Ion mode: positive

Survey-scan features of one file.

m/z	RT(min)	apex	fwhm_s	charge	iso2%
471.379	16.15	6.0e1	14	-	-
102.089	16.15	5.6e1	6	-	-
355.301	16.15	4.8e1	13	-	-
760.583	16.15	3.8e1	4	-	-
195.131	16.15	3.7e1	5	-	-
675.671	16.15	3.5e1	6	-	-
673.656	16.15	3.3e1	3	-	-
634.638	16.16	1.0e2	24	-	-
582.600	16.16	9.6e1	11	-	-
503.433	16.16	9.4e1	28	-	-
521.482	16.16	9.3e1	33	-	-
571.474	16.16	9.3e1	6	-	-
473.375	16.16	8.8e1	10	-	-
579.572	16.16	8.8e1	12	-	-
391.298	16.16	8.3e1	19	-	-
532.487	16.16	8.1e1	3	-	-
658.633	16.16	7.1e1	7	-	-
585.491	16.16	6.5e1	9	-	-
464.424	16.16	6.4e1	6	-	-
707.515	16.16	3.9e1	9	-	-
556.589	16.16	3.8e1	14	-	-
542.446	16.17	1.2e2	16	-	-
565.559	16.17	9.1e1	8	-	-
630.605	16.17	8.8e1	9	-	-
513.435	16.17	8.6e1	6	-	-
461.388	16.17	8.4e1	8	-	-
490.430	16.17	6.9e1	7	-	-
555.568	16.17	6.1e1	10	-	-
595.609	16.17	5.8e1	9	-	-
533.496	16.17	5.4e1	5	-	-
645.531	16.17	5.3e1	4	-	-
378.323	16.17	4.2e1	7	-	-
699.594	16.17	4.1e1	5	-	-
632.617	16.18	9.7e1	8	-	-
518.462	16.18	9.6e1	4	-	-
573.447	16.18	8.7e1	5	-	-
422.376	16.18	8.4e1	10	-	-
459.359	16.18	8.3e1	6	-	-
505.459	16.18	7.7e1	5	-	-
495.474	16.18	7.1e1	5	-	-
409.364	16.18	6.6e1	18	-	-
605.598	16.18	6.6e1	4	-	-
698.618	16.18	6.4e1	7	-	-
484.493	16.18	6.1e1	7	-	-
541.558	16.18	5.6e1	11	-	-
313.246	16.18	5.5e1	5	-	-
674.514	16.18	5.0e1	3	-	-
692.704	16.18	4.7e1	14	-	-
420.366	16.18	4.5e1	3	-	-
620.623	16.19	1.1e2	6	-	-
335.283	16.19	1.1e2	35	-	-
491.435	16.19	7.7e1	4	-	-
583.498	16.19	5.0e1	7	-	-
647.645	16.19	4.6e1	6	-	-
452.409	16.19	1.1e2	18	-	-
567.582	16.19	7.7e1	4	-	-
595.600	16.19	6.4e1	3	-	-
652.687	16.19	5.1e1	5	-	-
457.355	16.19	5.1e1	7	-	-
686.200	16.19	3.3e1	7	-	-
451.403	16.20	7.8e1	12	-	-
619.607	16.20	5.5e1	5	-	-
371.287	16.20	5.5e1	9	-	-
241.889	16.20	3.6e1	6	-	-
389.288	16.20	3.5e1	7	-	-
590.433	16.20	3.2e1	3	-	-
758.612	16.20	3.2e1	4	-	-
540.556	16.21	1.2e2	14	-	-
273.171	16.21	6.5e1	9	-	-
554.458	16.21	6.0e1	4	-	-
638.665	16.21	5.9e1	5	-	-
368.318	16.21	5.4e1	9	-	-
217.107	16.21	4.7e1	4	-	-
673.559	16.21	4.1e1	4	-	-
352.307	16.21	4.0e1	6	-	-
284.914	16.21	3.6e1	7	-	-
366.326	16.22	1.1e2	20	-	-
656.577	16.22	9.4e1	4	-	-
547.417	16.22	6.9e1	4	-	-
676.685	16.22	6.3e1	12	-	-
363.304	16.22	5.7e1	3	-	-
630.485	16.22	5.4e1	11	-	-
609.621	16.22	5.1e1	3	-	-
338.350	16.22	4.8e1	5	-	-
406.350	16.22	3.9e1	7	-	-
618.606	16.23	1.0e2	8	-	-
477.414	16.23	9.4e1	3	-	-
557.465	16.23	8.7e1	20	-	-
644.608	16.23	8.0e1	6	-	-
498.511	16.23	7.2e1	20	-	-
503.440	16.23	7.0e1	6	-	-
462.396	16.23	6.8e1	4	-	-
397.353	16.23	6.1e1	14	-	-
668.629	16.23	5.1e1	10	-	-
423.362	16.24	1.2e2	21	-	-
445.336	16.24	1.2e2	5	-	-
507.467	16.24	8.7e1	3	-	-
541.447	16.24	7.4e1	30	-	-
448.393	16.24	6.3e1	4	-	-
714.590	16.24	4.8e1	4	-	-
384.363	16.24	4.6e1	10	-	-
420.359	16.24	4.1e1	5	-	-
760.606	16.24	4.0e1	8	-	-
573.471	16.24	9.8e1	7	-	-
491.426	16.24	9.7e1	4	-	-
526.540	16.24	8.0e1	5	-	-
662.664	16.24	7.9e1	20	1	-
595.608	16.24	6.5e1	5	-	-
553.440	16.24	5.9e1	4	-	-
365.294	16.24	5.3e1	24	-	-
434.380	16.24	4.8e1	4	-	-
717.580	16.24	4.2e1	4	-	-
382.347	16.24	3.6e1	3	-	-
574.538	16.25	1.2e2	15	-	-
518.471	16.25	1.1e2	13	-	-
425.385	16.25	7.7e1	4	-	-
533.478	16.25	7.6e1	10	-	-
624.649	16.25	7.4e1	23	-	-
674.539	16.25	6.7e1	5	-	-
678.703	16.25	5.9e1	15	-	-
354.293	16.25	5.7e1	2	-	-
319.303	16.25	4.8e1	4	-	-
606.598	16.26	1.2e2	6	-	-
479.428	16.26	9.8e1	4	-	-
650.662	16.26	9.2e1	11	1	-
380.334	16.26	9.0e1	12	-	-
746.580	16.26	8.6e1	30	-	-
530.465	16.26	8.5e1	9	-	-
544.482	16.26	7.4e1	8	-	-
537.528	16.26	6.5e1	5	-	-
415.314	16.26	6.3e1	12	-	-
657.573	16.26	5.8e1	5	-	-
712.630	16.26	5.8e1	5	-	-
313.241	16.26	5.5e1	15	-	-
648.649	16.27	9.3e1	22	-	-
449.390	16.27	8.2e1	15	-	-
568.474	16.27	7.9e1	7	-	-
411.368	16.27	7.9e1	14	-	-
644.506	16.27	7.0e1	7	-	-
589.555	16.27	6.4e1	4	-	-
500.417	16.27	5.4e1	3	-	-
223.992	16.27	4.6e1	17	-	-
389.294	16.27	4.2e1	11	-	-
472.384	16.27	4.1e1	4	-	-
659.541	16.28	8.7e1	13	-	-
523.493	16.28	8.6e1	3	-	-
540.449	16.28	7.4e1	15	-	-
533.491	16.28	6.9e1	5	-	-
515.442	16.28	6.8e1	3	-	-
514.435	16.28	6.5e1	7	-	-
621.623	16.28	6.0e1	6	-	-
363.292	16.28	6.0e1	5	-	-
591.560	16.29	8.2e1	5	-	-
537.518	16.29	8.1e1	7	-	-
492.458	16.29	7.5e1	7	-	-
642.226	16.29	6.9e1	5	-	-
458.362	16.29	4.4e1	5	-	-
760.589	16.29	4.1e1	8	-	-
571.476	16.30	1.0e2	10	-	-
477.422	16.30	8.9e1	14	-	-
473.385	16.30	8.3e1	3	-	-
517.451	16.30	7.9e1	12	-	-
507.460	16.30	7.8e1	3	-	-
790.608	16.30	5.4e1	15	-	-
619.447	16.30	4.6e1	6	-	-
751.525	16.30	3.6e1	4	-	-
706.730	16.30	3.4e1	5	-	-
602.567	16.30	1.1e2	9	-	-
542.440	16.30	1.0e2	3	-	-
535.506	16.30	8.4e1	5	-	-
630.208	16.30	8.3e1	4	-	-
459.353	16.30	8.1e1	7	-	-
509.488	16.30	7.8e1	12	-	-
453.418	16.30	7.7e1	6	-	-
354.296	16.30	6.7e1	13	-	-
586.463	16.30	6.5e1	6	-	-
476.416	16.30	6.1e1	3	-	-
433.358	16.30	6.0e1	15	-	-
371.109	16.30	5.6e1	3	-	-
460.376	16.30	5.3e1	4	-	-
382.342	16.30	4.7e1	6	-	-
539.432	16.30	4.6e1	5	-	-
657.542	16.30	4.3e1	4	-	-
381.330	16.30	3.8e1	9	-	-
834.636	16.30	3.3e1	8	-	-
615.508	16.31	1.2e2	20	-	-
487.388	16.31	9.8e1	19	-	-
505.454	16.31	8.3e1	16	-	-
511.492	16.31	7.3e1	4	-	-
702.717	16.31	3.5e1	4	-	-
697.463	16.32	1.1e2	6	1	-
513.416	16.32	1.1e2	7	-	-
618.608	16.32	9.9e1	4	-	-
499.407	16.32	9.0e1	25	-	-
478.436	16.32	8.2e1	12	-	-
443.346	16.32	8.2e1	24	-	-
503.431	16.32	8.2e1	5	-	-
464.417	16.32	7.6e1	11	-	-
567.461	16.32	6.0e1	6	-	-
659.528	16.32	5.8e1	6	-	-
638.671	16.32	5.6e1	8	-	-
186.984	16.32	5.6e1	14	-	-
969.678	16.32	5.6e1	7	-	-
398.378	16.32	5.3e1	6	-	-
546.505	16.33	9.5e1	6	-	-
492.452	16.33	9.3e1	27	-	-
479.436	16.33	7.6e1	3	-	-
674.669	16.33	6.0e1	14	-	-
595.615	16.33	5.7e1	5	-	-
103.961	16.33	5.3e1	5	-	-
649.656	16.33	5.2e1	4	-	-
660.505	16.33	5.2e1	17	-	-
217.111	16.33	5.0e1	12	-	-
665.687	16.33	4.3e1	14	-	-
420.364	16.33	4.2e1	4	-	-
182.980	16.34	1.1e2	12	-	-
577.543	16.34	8.6e1	6	-	-
609.616	16.34	7.9e1	6	-	-
660.652	16.34	7.8e1	23	-	-
516.438	16.34	7.2e1	7	-	-
515.432	16.34	6.4e1	6	-	-
555.454	16.34	6.2e1	3	-	-
429.317	16.34	6.1e1	6	-	-
363.302	16.34	4.7e1	5	-	-
353.302	16.34	4.6e1	9	-	-
450.404	16.35	8.0e1	20	-	-
473.373	16.35	7.4e1	4	-	-
349.301	16.35	4.1e1	9	-	-
407.341	16.35	3.6e1	4	-	-
663.663	16.35	3.6e1	9	-	-
568.587	16.35	1.1e2	17	-	-
461.390	16.35	7.8e1	12	-	-
671.285	16.35	7.2e1	5	-	-
613.523	16.35	7.0e1	8	-	-
539.543	16.35	5.8e1	12	-	-
686.663	16.35	4.8e1	8	-	-
965.733	16.35	4.8e1	7	-	-
970.698	16.35	4.1e1	6	-	-
732.579	16.35	3.5e1	4	-	-
576.553	16.36	1.2e2	17	-	-
537.526	16.36	7.4e1	7	-	-
622.296	16.36	7.2e1	4	-	-
670.606	16.36	6.9e1	5	-	-
589.543	16.36	6.7e1	8	-	-
638.286	16.36	6.5e1	4	-	-
661.231	16.36	4.7e1	4	-	-
985.655	16.36	4.1e1	5	-	-
964.742	16.37	9.9e1	3	-	-
559.498	16.37	6.5e1	3	-	-
476.425	16.37	5.9e1	6	-	-
471.369	16.37	5.8e1	13	-	-
547.500	16.37	5.6e1	3	-	-
612.196	16.37	4.1e1	10	-	-
555.575	16.37	4.0e1	8	-	-
651.674	16.37	3.9e1	3	-	-
540.551	16.38	9.3e1	7	-	-
543.455	16.38	8.9e1	7	-	-
558.504	16.38	8.2e1	8	-	-
621.430	16.38	3.8e1	5	-	-
542.437	16.39	1.1e2	4	-	-
453.411	16.39	8.3e1	9	-	-
646.636	16.39	8.1e1	7	-	-
495.466	16.39	7.8e1	12	-	-
497.469	16.39	7.3e1	5	-	-
291.259	16.39	5.6e1	14	-	-
341.941	16.39	3.2e1	12	-	-
451.403	16.40	8.1e1	4	-	-
926.646	16.40	7.2e1	5	-	-
934.724	16.40	4.9e1	8	-	-
941.649	16.40	4.7e1	7	-	-
666.710	16.40	3.5e1	5	-	-
341.287	16.40	3.2e1	6	-	-
685.559	16.41	1.1e2	10	-	-
494.467	16.41	9.8e1	12	-	-
535.486	16.41	9.7e1	8	-	-
380.329	16.41	9.4e1	5	-	-
925.667	16.41	8.9e1	9	-	-
422.377	16.41	8.9e1	7	-	-
617.499	16.41	8.2e1	7	-	-
670.585	16.41	8.0e1	4	1	-
616.579	16.41	7.8e1	3	-	-
509.481	16.41	7.2e1	4	-	-
526.546	16.41	5.8e1	15	-	-
371.283	16.41	5.2e1	11	-	-
338.343	16.41	5.0e1	6	-	-
382.351	16.41	4.9e1	5	-	-
349.296	16.41	4.7e1	5	-	-
514.436	16.41	4.7e1	5	-	-
384.365	16.41	4.5e1	8	-	-
366.325	16.41	1.0e2	15	-	-
632.615	16.41	9.7e1	5	-	-
436.393	16.41	8.7e1	17	-	-
463.403	16.41	8.6e1	25	-	-
507.466	16.41	8.1e1	3	-	-
541.454	16.41	7.3e1	6	-	-
377.306	16.41	7.3e1	3	-	-
890.684	16.41	5.5e1	5	-	-
610.196	16.41	5.4e1	9	-	-
143.963	16.41	5.2e1	12	-	-
631.492	16.41	4.8e1	6	-	-
470.475	16.41	4.1e1	4	-	-
470.364	16.41	3.6e1	5	-	-
618.598	16.42	1.2e2	19	-	-
519.463	16.42	8.7e1	15	-	-
397.345	16.42	6.2e1	15	-	-
890.699	16.42	6.1e1	7	-	-
561.527	16.42	5.3e1	4	-	-
102.093	16.42	5.1e1	4	-	-
313.238	16.42	4.9e1	5	-	-
533.372	16.42	4.9e1	3	-	-
569.588	16.42	4.7e1	15	-	-
577.403	16.42	4.4e1	8	-	-
403.306	16.42	3.8e1	5	-	-
441.374	16.43	1.2e2	17	-	-
586.493	16.43	1.1e2	6	-	-
534.500	16.43	1.1e2	14	-	-
565.557	16.43	7.1e1	14	-	-
460.385	16.43	5.9e1	3	-	-
664.669	16.43	5.6e1	3	-	-
897.610	16.43	5.5e1	3	-	-
395.345	16.43	4.3e1	10	-	-
678.692	16.43	4.1e1	7	-	-
353.296	16.43	4.0e1	10	-	-
357.270	16.44	9.6e1	6	-	-
505.451	16.44	9.3e1	5	-	-
435.372	16.44	9.3e1	32	-	-
532.484	16.44	8.9e1	9	-	-
448.392	16.44	7.5e1	3	-	-
686.550	16.44	7.1e1	5	-	-
882.643	16.44	6.4e1	6	-	-
426.406	16.44	6.4e1	15	-	-
688.683	16.44	5.7e1	16	-	-
795.574	16.44	4.3e1	6	-	-
575.546	16.44	4.3e1	4	-	-
444.353	16.44	4.3e1	4	-	-
369.320	16.44	3.9e1	3	-	-
487.385	16.45	9.8e1	9	-	-
437.385	16.45	9.1e1	26	-	-
573.429	16.45	8.9e1	4	-	-
523.504	16.45	8.5e1	3	-	-
449.392	16.45	8.4e1	3	-	-
464.425	16.45	8.3e1	6	-	-
473.379	16.45	8.0e1	10	-	-
501.417	16.45	7.0e1	5	-	-
652.679	16.45	6.3e1	3	-	-
368.319	16.45	6.2e1	9	-	-
474.397	16.45	5.3e1	4	-	-
407.343	16.45	4.9e1	11	-	-
839.609	16.45	4.3e1	6	-	-
494.825	16.45	4.0e1	11	-	-
378.319	16.45	3.8e1	5	-	-
542.445	16.46	1.1e2	6	-	-
524.520	16.46	1.1e2	6	-	-
684.596	16.46	9.4e1	12	-	-
512.519	16.46	7.3e1	10	-	-
648.645	16.46	7.3e1	4	-	-
533.484	16.46	7.2e1	18	-	-
525.514	16.46	6.4e1	5	-	-
476.418	16.46	6.3e1	5	-	-
511.499	16.46	5.5e1	7	-	-
336.307	16.46	5.5e1	5	-	-
500.428	16.46	4.4e1	3	-	-
583.614	16.46	3.9e1	17	-	-
322.304	16.46	3.4e1	4	-	-
251.190	16.46	3.2e1	11	-	-
560.520	16.46	9.0e1	2	-	-
540.557	16.46	8.4e1	11	-	-
698.600	16.46	7.0e1	5	-	-
610.639	16.46	6.8e1	3	-	-
446.356	16.46	6.5e1	5	-	-
638.657	16.46	6.1e1	4	-	-
412.390	16.46	5.9e1	17	-	-
674.519	16.46	5.0e1	6	-	-
215.131	16.46	3.5e1	14	-	-
477.416	16.47	1.1e2	7	-	-
602.565	16.47	1.0e2	11	-	-
391.297	16.47	1.0e2	7	-	-
380.330	16.47	9.2e1	21	-	-
584.495	16.47	9.1e1	3	-	-
443.342	16.47	7.9e1	6	-	-
488.410	16.47	7.3e1	12	-	-
644.504	16.47	6.3e1	8	-	-
574.436	16.47	5.3e1	5	-	-
672.549	16.47	5.2e1	7	-	-
617.599	16.47	4.8e1	4	-	-
382.344	16.47	4.8e1	5	-	-
760.600	16.47	4.4e1	5	-	-
719.552	16.47	4.4e1	5	-	-
355.299	16.47	4.4e1	5	-	-
746.589	16.48	1.1e2	19	-	-
588.554	16.48	1.1e2	10	-	-
545.468	16.48	9.2e1	20	-	-
730.485	16.48	9.1e1	4	-	-
632.624	16.48	8.1e1	4	-	-
367.315	16.48	6.8e1	15	-	-
655.551	16.48	5.6e1	5	-	-
553.558	16.48	5.5e1	5	-	-
735.440	16.48	5.0e1	6	-	-
442.363	16.48	4.0e1	4	-	-
370.349	16.48	3.9e1	6	-	-
